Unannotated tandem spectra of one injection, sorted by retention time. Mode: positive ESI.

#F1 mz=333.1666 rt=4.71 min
VS (70-100%):
333.170
S (30-70%):
149.062
M (10-30%):
215.100; 287.098; 313.216; 314.220
W (0-10%):
83.051; 151.115; 162.909; 164.155; 227.211; 235.163; 240.274; 261.222; 277.170; 311.119; 323.673; 331.194

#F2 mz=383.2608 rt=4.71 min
VS (70-100%):
383.259
S (30-70%):
381.244
W (0-10%):
137.095; 144.008; 191.175; 203.149; 239.017; 245.136; 256.100; 285.173; 292.204; 333.335; 360.256; 363.212; 364.265; 369.994; 381.180; 381.340

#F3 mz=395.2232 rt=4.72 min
VS (70-100%):
395.223
W (0-10%):
171.999; 183.035; 224.057; 231.159; 231.181; 258.156; 315.222; 338.108; 345.691; 347.236; 361.305; 372.223; 377.213; 379.228; 393.206; 393.225; 393.262

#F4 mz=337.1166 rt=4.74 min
VS (70-100%):
335.217
M (10-30%):
139.038; 218.131; 299.255
W (0-10%):
83.083; 109.026; 119.024; 123.119; 125.022; 136.010; 155.056; 209.097; 249.183; 269.191; 274.695; 286.069; 307.036; 307.136

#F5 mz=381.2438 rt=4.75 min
VS (70-100%):
381.244
W (0-10%):
111.047; 179.017; 203.102; 204.102; 206.004; 209.088; 212.054; 253.109; 271.941; 311.092; 351.259; 361.012; 364.260; 371.164; 379.122; 379.199; 379.235

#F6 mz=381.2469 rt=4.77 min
VS (70-100%):
381.244
W (0-10%):
77.002; 82.070; 151.034; 177.031; 185.067; 216.115; 229.019; 269.134; 277.206; 287.099; 289.015; 317.044; 333.240; 352.030; 355.142; 379.113; 379.226

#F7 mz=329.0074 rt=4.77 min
VS (70-100%):
327.269
S (30-70%):
95.016
M (10-30%):
77.004; 98.985; 116.995; 139.027; 154.096; 155.072; 165.128; 174.993; 176.985; 231.101; 291.205; 293.209; 307.202; 327.212
W (0-10%):
253.158; 313.219

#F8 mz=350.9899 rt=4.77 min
VS (70-100%):
349.197
S (30-70%):
149.063; 165.060; 237.108; 263.166; 265.140; 350.990
M (10-30%):
121.099; 129.071; 143.091; 177.123; 191.029; 197.096; 263.107; 272.986; 291.190; 293.227; 306.107

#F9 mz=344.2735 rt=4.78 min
VS (70-100%):
325.257
S (30-70%):
95.016; 326.260
M (10-30%):
77.004; 327.257; 344.270
W (0-10%):
81.070; 97.098; 109.100; 123.120; 131.094; 135.115; 145.070; 151.150; 173.097; 203.142; 342.227; 342.256

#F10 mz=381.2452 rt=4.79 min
VS (70-100%):
381.245
W (0-10%):
102.093; 127.079; 143.098; 165.056; 177.093; 181.018; 185.051; 199.088; 235.082; 289.261; 297.024; 317.354; 322.282; 335.309; 370.020; 379.222; 379.258

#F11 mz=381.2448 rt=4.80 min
VS (70-100%):
381.244
W (0-10%):
77.029; 120.032; 126.999; 153.043; 195.146; 217.122; 247.117; 263.212; 284.068; 323.267; 325.225; 332.936; 334.162; 363.225; 365.253; 371.130; 379.206

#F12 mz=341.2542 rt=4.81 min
VS (70-100%):
325.256
S (30-70%):
341.254
M (10-30%):
77.004; 95.016; 323.243; 325.215; 339.198
W (0-10%):
93.068; 113.030; 131.051; 145.069; 157.073; 159.082; 217.121; 245.161; 324.251; 326.259; 339.239

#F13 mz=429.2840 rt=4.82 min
VS (70-100%):
429.283
M (10-30%):
383.231; 427.299
W (0-10%):
125.023; 135.122; 163.125; 175.031; 189.052; 245.105; 262.117; 291.181; 311.204; 335.402; 335.809; 343.178; 346.083; 387.115; 398.079

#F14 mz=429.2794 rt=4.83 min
VS (70-100%):
429.281
M (10-30%):
117.043; 119.088; 143.017; 200.076; 223.985; 278.150; 290.831; 338.108; 399.220; 401.254; 411.239; 423.071; 427.217
W (0-10%):
90.053; 186.069; 241.132; 313.166

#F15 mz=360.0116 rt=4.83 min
VS (70-100%):
341.251
S (30-70%):
95.016
M (10-30%):
77.004; 323.240; 324.237; 325.254; 342.253
W (0-10%):
133.032; 135.044; 154.924; 155.075; 209.021; 245.157; 316.281; 316.977; 322.232; 325.085; 327.272

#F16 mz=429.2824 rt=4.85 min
VS (70-100%):
429.286
M (10-30%):
143.014
W (0-10%):
130.993; 137.026; 141.082; 175.007; 178.062; 179.125; 281.179; 286.322; 292.064; 297.166; 301.132; 328.190; 343.164; 370.316; 390.997; 427.222

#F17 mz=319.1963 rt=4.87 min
VS (70-100%):
319.199
M (10-30%):
173.081; 209.069; 217.092; 231.130; 263.232
W (0-10%):
115.062; 115.081; 139.062; 154.075; 161.126; 175.096; 191.061; 203.114; 240.029; 248.061; 257.194; 301.201

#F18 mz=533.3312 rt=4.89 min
VS (70-100%):
533.332
M (10-30%):
337.223; 531.252
W (0-10%):
86.057; 123.044; 137.009; 170.095; 233.145; 249.119; 252.104; 257.169; 275.122; 311.165; 364.176; 373.239; 468.205; 488.338; 489.725

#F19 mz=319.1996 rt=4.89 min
VS (70-100%):
165.008; 183.043
S (30-70%):
83.088; 88.952; 95.051; 110.060; 185.087; 203.115; 230.130; 232.132; 241.220; 245.237; 251.094; 263.116; 267.056; 277.085; 297.148; 311.202

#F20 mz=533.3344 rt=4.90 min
VS (70-100%):
533.335
W (0-10%):
150.972; 173.078; 227.092; 236.981; 243.944; 247.118; 249.102; 275.203; 306.180; 313.074; 325.255; 347.671; 406.919; 417.240; 473.759; 487.322; 503.151

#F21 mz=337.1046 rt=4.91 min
VS (70-100%):
337.104
S (30-70%):
335.221
W (0-10%):
76.912; 85.105; 93.067; 127.966; 150.104; 159.051; 173.014; 186.995; 193.105; 221.148; 235.130; 251.164; 271.179; 291.028; 291.189; 319.210

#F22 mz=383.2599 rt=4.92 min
VS (70-100%):
383.259
S (30-70%):
381.243
W (0-10%):
125.021; 179.068; 331.216

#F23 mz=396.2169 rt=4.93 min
VS (70-100%):
279.175; 335.115
S (30-70%):
83.088; 116.001; 118.000; 145.043; 166.091; 167.052; 219.120; 234.940; 302.093; 360.279; 369.224; 378.194; 379.229; 379.311; 380.311; 394.332

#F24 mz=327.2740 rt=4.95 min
VS (70-100%):
327.273
S (30-70%):
325.256
M (10-30%):
77.004; 95.014; 96.088; 293.218; 296.131
W (0-10%):
77.999; 79.054; 96.017; 195.214; 213.168; 231.138; 234.067; 249.253; 302.116; 323.049; 325.303

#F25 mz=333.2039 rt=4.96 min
VS (70-100%):
333.205
W (0-10%):
77.993; 105.028; 113.097; 149.057; 149.079; 150.064; 151.096; 247.001; 247.195; 255.992; 259.168; 278.954; 290.959; 312.023; 322.167; 330.739; 331.190

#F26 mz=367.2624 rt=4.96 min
VS (70-100%):
367.267
M (10-30%):
81.070; 139.038; 151.079; 175.124; 177.129; 179.067; 191.108; 193.115; 211.143; 219.979; 241.158; 261.203; 263.134; 278.174; 281.173; 285.026; 365.145

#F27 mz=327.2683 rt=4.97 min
VS (70-100%):
327.272
S (30-70%):
95.015
M (10-30%):
77.004; 81.069; 95.089; 123.113; 306.171; 325.214; 325.258
W (0-10%):
99.046; 117.069; 168.074; 230.134; 236.779; 274.115; 279.124; 283.229; 309.266

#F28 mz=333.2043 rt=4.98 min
VS (70-100%):
333.203
W (0-10%):
85.027; 132.982; 138.163; 143.104; 149.062; 150.063; 163.146; 171.021; 177.089; 199.151; 219.886; 223.166; 275.112; 301.718; 307.138; 317.210; 331.227

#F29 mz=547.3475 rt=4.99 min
VS (70-100%):
547.343
W (0-10%):
115.062; 157.122; 177.001; 202.115; 214.951; 245.149; 306.004; 359.203; 362.924; 372.266; 375.203; 407.204; 425.312; 495.715; 497.166; 544.257; 545.367

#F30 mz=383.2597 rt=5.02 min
VS (70-100%):
383.260
S (30-70%):
381.244
W (0-10%):
364.265; 365.213

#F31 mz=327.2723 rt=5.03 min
VS (70-100%):
327.273
S (30-70%):
77.003; 95.015; 325.252
M (10-30%):
95.084; 111.116; 112.986; 113.028; 197.158; 222.138; 307.245; 323.193
W (0-10%):
245.193; 248.246; 252.112; 286.179; 293.191; 311.227

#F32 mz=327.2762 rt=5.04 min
VS (70-100%):
327.272
S (30-70%):
95.016
M (10-30%):
77.004; 97.013; 113.026; 325.257
W (0-10%):
83.090; 95.084; 98.985; 109.101; 145.103; 149.132; 160.065; 186.977; 189.129; 305.218; 307.223; 312.029

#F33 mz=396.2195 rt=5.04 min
VS (70-100%):
379.308
S (30-70%):
77.006; 83.088; 145.046; 188.126; 224.121; 251.153; 281.134; 295.077; 313.214; 325.169; 333.260; 341.204; 356.202; 361.946; 362.373; 366.274; 380.233

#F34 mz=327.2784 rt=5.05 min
VS (70-100%):
95.015
S (30-70%):
77.005; 113.027; 325.257
M (10-30%):
114.030; 123.116; 147.050; 151.076; 159.084; 161.092; 167.100; 180.054; 195.032; 226.177; 249.270; 303.077; 309.258; 317.208

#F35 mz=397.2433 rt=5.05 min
VS (70-100%):
395.225
S (30-70%):
397.237
M (10-30%):
379.318
W (0-10%):
132.992; 139.039; 169.052; 169.158; 243.185; 257.231; 263.245; 276.704; 299.166; 313.151; 335.236; 377.210; 377.726; 379.247; 395.307

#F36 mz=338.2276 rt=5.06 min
VS (70-100%):
107.082; 209.119; 323.237
S (30-70%):
77.005; 125.021; 139.038; 140.043; 149.133; 150.004; 183.183; 227.105; 232.137; 249.183; 267.127; 286.202; 298.162; 321.223; 327.275

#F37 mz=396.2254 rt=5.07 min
VS (70-100%):
396.231
S (30-70%):
379.311
M (10-30%):
83.085; 87.041; 115.071; 125.019; 178.121; 231.075; 241.078; 249.168; 257.104; 265.080; 301.012; 309.274; 323.233; 331.218; 373.098; 380.320

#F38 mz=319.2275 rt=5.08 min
VS (70-100%):
319.229
M (10-30%):
241.109; 267.187; 317.212
W (0-10%):
81.055; 116.968; 151.084; 189.104; 195.013; 228.168; 229.141; 238.043; 249.192; 250.018; 265.268; 271.146; 302.217; 317.286

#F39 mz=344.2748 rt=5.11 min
VS (70-100%):
325.256
S (30-70%):
95.015
M (10-30%):
77.005; 95.085; 326.262
W (0-10%):
81.070; 83.084; 96.015; 97.101; 113.027; 169.102; 173.100; 273.182; 307.245; 325.212; 327.273; 342.252; 344.277

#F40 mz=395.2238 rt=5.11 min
VS (70-100%):
395.227
W (0-10%):
85.025; 88.969; 113.055; 117.037; 165.150; 167.020; 175.084; 213.166; 296.027; 312.202; 318.265; 334.990; 342.100; 343.033; 377.209; 379.325; 393.216

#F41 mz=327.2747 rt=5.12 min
VS (70-100%):
327.274
S (30-70%):
95.016
M (10-30%):
77.005; 113.025; 295.238; 325.255
W (0-10%):
83.044; 97.101; 103.076; 125.062; 127.042; 153.062; 171.119; 211.102; 233.199; 245.192; 249.266; 309.252

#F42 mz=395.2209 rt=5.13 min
VS (70-100%):
395.222
W (0-10%):
101.078; 112.075; 154.104; 195.012; 267.124; 275.085; 310.228; 311.154; 311.235; 327.166; 329.125; 330.235; 353.283; 368.223; 372.282; 377.201; 393.362

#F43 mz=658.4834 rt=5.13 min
VS (70-100%):
117.092
S (30-70%):
175.133; 233.175; 291.219
M (10-30%):
99.079; 115.076; 157.134; 177.055; 269.125; 281.065; 342.273
W (0-10%):
234.176; 250.923; 312.188; 321.250; 331.199; 373.752; 655.359

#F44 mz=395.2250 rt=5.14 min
VS (70-100%):
395.223
M (10-30%):
379.315
W (0-10%):
135.122; 136.052; 143.013; 149.020; 149.132; 157.995; 225.200; 250.134; 251.036; 280.129; 287.152; 346.210; 354.176; 377.215; 378.203; 393.226

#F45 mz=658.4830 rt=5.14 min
VS (70-100%):
117.091; 175.133
S (30-70%):
233.178
M (10-30%):
115.076; 291.218
W (0-10%):
99.080; 115.060; 176.128; 200.858; 234.178; 309.228; 349.252; 407.300; 465.344; 484.357; 523.379; 622.037; 658.475

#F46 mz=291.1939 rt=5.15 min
VS (70-100%):
291.197
W (0-10%):
81.031; 95.052; 119.070; 121.007; 157.993; 173.065; 175.072; 201.097; 209.027; 242.102; 257.158; 267.000; 267.079; 272.180; 275.164; 275.202; 289.291

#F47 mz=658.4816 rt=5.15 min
VS (70-100%):
117.091; 175.134
M (10-30%):
233.176; 291.215; 658.485
W (0-10%):
77.059; 99.077; 101.097; 115.074; 118.096; 135.100; 234.177; 235.181; 292.226; 309.231; 349.258; 407.300; 483.343

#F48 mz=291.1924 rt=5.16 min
VS (70-100%):
291.196
W (0-10%):
84.959; 141.043; 145.055; 171.010; 190.114; 195.032; 210.131; 241.097; 247.088; 260.114; 271.164; 275.285; 280.175; 287.135; 289.141; 289.181; 289.229

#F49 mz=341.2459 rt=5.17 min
VS (70-100%):
325.257
S (30-70%):
95.015
M (10-30%):
77.004; 81.069; 95.085; 326.254
W (0-10%):
93.069; 96.017; 121.039; 123.116; 135.047; 143.051; 159.084; 287.211; 323.238; 324.247; 325.208; 339.243

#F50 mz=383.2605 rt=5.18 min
VS (70-100%):
383.259
S (30-70%):
381.243
W (0-10%):
364.267; 381.166; 381.303

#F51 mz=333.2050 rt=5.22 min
VS (70-100%):
333.207
W (0-10%):
95.084; 131.042; 143.034; 145.104; 149.047; 151.136; 177.142; 192.189; 205.193; 231.771; 272.076; 276.141; 291.700; 302.952; 313.237; 331.109; 331.193

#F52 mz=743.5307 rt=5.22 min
VS (70-100%):
383.261
S (30-70%):
381.245; 384.262
M (10-30%):
382.248; 385.264
W (0-10%):
129.097; 181.045; 251.079; 381.131; 382.961; 383.175; 386.183; 397.176; 397.224; 399.235; 457.776; 672.481; 724.183

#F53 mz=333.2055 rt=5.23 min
VS (70-100%):
333.204
W (0-10%):
77.003; 92.130; 95.048; 127.116; 149.061; 150.062; 165.046; 173.221; 191.076; 206.112; 217.116; 219.155; 255.078; 273.153; 313.216; 314.217; 331.197

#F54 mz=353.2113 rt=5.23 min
VS (70-100%):
353.216
S (30-70%):
331.301
M (10-30%):
104.078; 117.072; 131.088; 135.089; 147.087; 173.136; 207.090; 209.090; 221.150; 263.163; 265.138; 313.297; 332.299; 337.225; 346.255; 351.214

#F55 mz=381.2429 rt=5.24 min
VS (70-100%):
381.245
W (0-10%):
77.012; 155.020; 171.045; 234.759; 243.121; 289.854; 300.288; 311.194; 343.138; 363.235; 364.270; 365.222; 366.027; 366.201; 379.211; 379.234; 379.324

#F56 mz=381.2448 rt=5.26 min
VS (70-100%):
381.244
W (0-10%):
82.063; 85.097; 95.014; 171.201; 174.114; 246.089; 254.033; 261.151; 322.233; 331.215; 332.051; 358.278; 362.704; 363.240; 368.135; 370.243; 379.239

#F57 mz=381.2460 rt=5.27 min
VS (70-100%):
381.245
W (0-10%):
130.885; 198.128; 202.120; 208.119; 260.870; 307.720; 359.227; 363.234; 363.289; 364.263; 365.271; 370.738; 379.022; 379.230

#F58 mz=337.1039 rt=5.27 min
VS (70-100%):
337.108
S (30-70%):
335.218
W (0-10%):
125.021; 139.075; 158.928; 176.108; 217.121; 218.127; 249.186; 263.208; 278.321; 291.191; 292.685; 299.175; 319.226; 328.216; 335.143; 335.303

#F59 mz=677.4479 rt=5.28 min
VS (70-100%):
677.446
M (10-30%):
381.244
W (0-10%):
204.030; 214.126; 247.091; 248.120; 291.234; 305.171; 319.229; 321.242; 335.221; 341.172; 351.185; 367.263; 381.201; 383.258; 587.398; 639.375

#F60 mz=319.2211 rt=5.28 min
VS (70-100%):
319.224
W (0-10%):
85.095; 88.077; 93.023; 95.080; 113.059; 120.973; 153.086; 154.061; 155.044; 195.123; 199.061; 250.166; 263.240; 270.264; 275.115; 303.211; 310.695

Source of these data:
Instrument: impact
Method: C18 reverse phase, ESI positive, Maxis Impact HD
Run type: blank
Title: Malawi Legume Study
